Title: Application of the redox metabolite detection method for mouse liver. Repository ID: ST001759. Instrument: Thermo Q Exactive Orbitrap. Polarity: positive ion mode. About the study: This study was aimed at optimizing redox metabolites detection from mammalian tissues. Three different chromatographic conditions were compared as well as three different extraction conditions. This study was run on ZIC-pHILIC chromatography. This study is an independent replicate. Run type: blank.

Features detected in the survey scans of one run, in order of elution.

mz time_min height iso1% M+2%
159.157 19.07 1.5e4 - -
288.195 19.07 1.5e4 - -
210.112 19.07 1.5e4 - -
148.025 19.07 1.3e4 - -
448.290 19.07 1.3e4 - -
350.326 19.07 1.2e4 - -
196.126 19.09 1.7e4 - -
221.074 19.09 1.6e4 - -
424.362 19.09 1.3e4 - -
251.070 19.12 2.3e4 - -
360.863 19.12 1.8e4 - -
439.220 19.12 1.5e4 - -
153.066 19.12 1.5e4 - -
213.148 19.12 1.5e4 - -
200.173 19.14 1.6e4 - -
138.066 19.14 1.5e4 - -
516.425 19.14 1.5e4 - -
164.921 19.14 1.3e4 - -
137.060 19.14 1.2e4 - -
194.175 19.17 2.6e4 - -
444.846 19.17 1.6e4 - -
166.046 19.17 1.5e4 - -
266.914 19.19 1.9e4 - -
220.199 19.19 1.8e4 - -
146.081 19.19 1.6e4 - -
189.122 19.19 1.5e4 - -
121.086 19.19 1.3e4 - -
88.112 19.19 1.3e4 - -
116.002 19.19 1.3e4 - -
526.430 19.22 1.7e4 - -
760.219 19.22 1.6e4 - -
314.147 19.22 1.6e4 - -
184.133 19.22 1.5e4 - -
540.796 19.22 1.5e4 - -
488.394 19.22 1.4e4 - -
120.089 19.22 1.3e4 - -
193.122 19.24 2.0e4 - -
230.175 19.24 1.9e4 - -
152.071 19.24 1.6e4 - -
400.883 19.24 1.5e4 - -
